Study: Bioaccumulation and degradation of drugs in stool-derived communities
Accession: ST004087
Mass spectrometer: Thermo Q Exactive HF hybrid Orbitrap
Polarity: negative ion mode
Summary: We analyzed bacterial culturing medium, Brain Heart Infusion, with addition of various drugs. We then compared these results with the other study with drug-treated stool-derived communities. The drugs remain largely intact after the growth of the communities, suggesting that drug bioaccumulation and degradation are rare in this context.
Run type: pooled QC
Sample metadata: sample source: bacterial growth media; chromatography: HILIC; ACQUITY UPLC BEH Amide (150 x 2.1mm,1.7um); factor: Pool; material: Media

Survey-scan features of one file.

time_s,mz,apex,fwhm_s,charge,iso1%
164,420.199,2.0e5,4,-,-
164,448.241,1.9e5,2,-,-
164,352.064,1.7e5,2,-,-
164,261.073,1.5e5,3,-,-
164,165.002,1.2e5,3,-,-
165,413.070,8.9e5,2,-,-
165,308.125,7.0e5,2,-,-
165,317.098,5.3e5,4,-,-
165,560.258,4.0e5,7,1,30
165,374.118,4.0e5,2,-,-
165,241.131,3.1e5,2,-,-
165,160.061,3.0e5,4,-,-
165,292.140,2.5e5,6,-,-
165,476.216,2.5e5,2,-,-
165,541.263,2.3e5,2,-,-
165,359.194,2.1e5,5,-,-
165,261.099,2.0e5,2,-,-
165,323.121,1.9e5,2,-,-
165,566.751,1.8e5,2,-,-
165,410.107,1.7e5,2,-,-
165,422.070,1.6e5,2,-,-
165,213.088,1.6e5,4,-,-
165,360.051,1.4e5,2,-,-
165,314.136,1.3e5,3,-,-
165,357.251,3.0e5,4,-,-
165,455.102,2.4e5,2,-,-
165,216.099,2.2e5,5,-,-
165,324.120,2.1e5,3,-,-
165,657.323,1.7e5,2,-,-
165,351.141,1.6e5,3,-,-
165,197.012,1.6e5,2,-,-
165,404.104,1.5e5,2,-,-
165,129.936,1.3e5,7,-,-
166,210.088,1.0e6,2,1,12
166,209.066,9.2e5,3,1,7
166,685.319,6.1e5,3,2,73
166,746.356,4.2e5,3,1,38
166,341.109,3.7e5,2,-,-
166,506.273,3.1e5,2,-,-
166,420.235,2.1e5,3,-,-
166,275.125,2.0e5,6,-,-
166,377.086,1.6e5,2,-,-
166,355.235,1.6e5,5,-,-
166,343.235,1.5e5,2,-,-
166,632.205,1.4e5,2,-,-
166,210.991,1.1e6,2,-,-
166,284.136,9.4e5,2,-,-
166,270.121,5.2e5,2,-,-
166,251.078,4.5e5,2,-,-
166,430.194,3.7e5,2,1,24
166,444.210,2.9e5,4,1,25
166,583.201,2.4e5,2,-,-
166,366.215,2.2e5,2,-,-
166,452.179,2.0e5,3,-,-
166,307.115,2.0e5,2,-,-
166,716.348,1.7e5,2,-,-
166,325.017,1.5e5,2,-,-
166,506.155,1.5e5,2,-,-
166,357.105,1.2e5,2,-,-
166,445.158,1.2e5,3,-,-
167,166.034,4.0e5,2,-,-
167,407.168,3.5e5,7,-,-
167,691.235,3.2e5,2,-,-
167,224.077,2.4e5,3,-,-
167,645.311,1.8e5,3,-,-
167,521.211,1.4e5,2,-,-
167,216.110,1.3e5,2,-,-
167,229.083,9.1e5,2,-,-
167,224.023,5.9e5,2,-,-
167,428.215,5.1e5,2,-,-
167,320.173,4.4e5,3,-,-
167,572.116,4.0e5,2,1,23
167,338.184,3.8e5,3,-,-
167,500.237,3.0e5,3,-,-
167,385.257,2.2e5,2,-,-
167,421.246,1.9e5,2,-,-
167,421.142,1.8e5,2,-,-
167,278.088,1.5e5,2,-,-
167,339.087,1.2e5,2,-,-
167,201.088,1.3e6,2,-,-
167,517.214,1.1e6,2,1,27
167,504.148,8.8e5,3,1,22
167,387.189,7.7e5,2,-,-
167,263.071,3.6e5,3,-,-
167,264.109,2.5e5,4,-,-
167,216.051,2.2e5,5,-,-
167,327.168,1.6e5,2,-,-
167,379.136,1.4e5,2,-,-
168,431.179,5.4e5,3,-,-
168,188.104,5.0e5,2,-,-
168,513.232,3.7e5,2,-,-
168,191.003,3.4e5,5,-,-
168,287.136,3.2e5,4,-,-
168,353.183,3.2e5,2,-,-
168,180.077,2.8e5,2,-,-
168,447.210,2.5e5,2,-,-
168,185.006,2.4e5,5,-,-
168,315.168,2.3e5,2,-,-
168,303.083,2.1e5,2,-,-
168,551.215,1.8e5,1,-,-
168,101.071,1.3e5,2,-,-
168,381.153,1.3e5,2,-,-
168,364.119,1.2e5,2,-,-
168,808.304,1.2e5,2,-,-
168,292.167,1.3e6,2,1,17
168,373.173,1.1e6,4,-,-
168,499.253,1.1e6,2,1,24
168,74.024,1.1e6,2,-,-
168,392.114,9.9e5,2,-,-
168,253.131,9.1e5,2,-,-
168,290.136,7.4e5,2,-,-
168,304.151,7.1e5,2,-,-
168,546.735,7.0e5,2,2,41
168,72.008,6.3e5,2,-,-
168,429.199,5.4e5,2,-,-
168,586.285,4.8e5,2,-,-
168,238.987,4.3e5,3,-,-
168,180.981,3.9e5,2,-,-
168,549.088,3.3e5,2,-,-
168,369.043,2.9e5,2,-,-
168,182.996,2.8e5,3,-,-
168,331.178,2.4e5,2,-,-
168,571.274,2.0e5,2,-,-
168,474.221,2.0e5,3,-,-
168,435.236,1.9e5,2,-,-
168,272.125,1.2e5,5,-,-
169,403.149,8.6e5,2,-,-
169,389.168,5.5e5,4,-,-
169,246.110,5.1e5,3,-,-
169,191.036,4.3e5,5,-,-
169,445.194,3.8e5,2,-,-
169,399.054,3.7e5,2,-,-
169,604.248,3.6e5,4,-,-
169,95.024,3.5e5,3,-,-
169,295.094,3.4e5,2,-,-
169,325.053,3.2e5,2,-,-
169,335.146,2.3e5,2,-,-
169,365.157,2.3e5,3,-,-
169,529.263,1.7e5,2,-,-
169,414.199,1.5e5,2,-,-
169,191.972,1.4e5,4,-,-
169,207.051,1.4e5,8,-,-
169,90.987,1.3e5,18,-,-
169,262.093,1.3e5,3,-,-
169,114.019,1.3e6,2,-,-
169,374.157,1.3e6,8,-,-
169,191.029,1.0e6,7,-,-
169,87.008,9.5e5,11,-,-
169,183.970,7.9e5,2,-,-
169,88.987,5.8e5,4,-,-
169,195.992,4.9e5,2,-,-
169,383.115,4.3e5,2,-,-
169,629.310,4.0e5,2,-,-
169,297.086,3.6e5,3,-,-
169,279.018,3.5e5,2,-,-
169,132.042,3.4e5,2,-,-
169,405.071,3.1e5,2,-,-
169,446.168,2.2e5,2,-,-
169,268.050,1.7e5,2,-,-
169,211.001,1.7e5,3,-,-
169,138.984,1.4e6,2,-,-
169,417.163,1.1e6,2,-,-
169,220.082,9.4e5,2,-,-
169,315.081,8.7e5,2,-,-
169,293.099,7.3e5,2,-,-
169,374.169,6.9e5,2,-,-
169,146.542,5.2e5,2,-,-
169,85.028,5.2e5,3,-,-
169,145.551,4.6e5,2,-,-
169,201.981,4.3e5,2,-,-
169,393.994,4.2e5,2,-,-
169,260.039,3.7e5,2,-,-
169,345.049,3.6e5,2,-,-
169,676.307,2.7e5,2,-,-
169,190.280,2.5e5,5,-,-
169,419.131,2.2e5,2,-,-
169,459.137,2.1e5,2,-,-
169,365.121,1.9e5,3,-,-
170,280.104,1.3e6,3,-,-
170,403.184,1.1e6,4,1,23
170,239.077,1.1e6,2,-,-
170,258.110,6.6e5,2,-,-
170,193.035,4.4e5,5,-,-
170,345.142,4.3e5,5,-,-
170,278.125,2.9e5,4,-,-
170,443.081,2.8e5,2,-,-
170,502.216,2.7e5,3,-,-
170,289.068,2.3e5,2,-,-
170,94.994,2.1e5,5,-,-
170,357.226,1.9e5,5,-,-
170,174.088,9.0e5,2,-,-
170,393.153,7.9e5,2,-,-
170,456.210,6.5e5,3,-,-
170,343.210,5.4e5,2,-,-
170,324.168,3.8e5,3,-,-
170,337.126,3.1e5,3,-,-
170,173.093,2.0e5,3,-,-
170,711.405,1.8e5,2,-,-
170,387.237,1.6e5,3,-,-
171,318.131,1.1e6,3,1,15
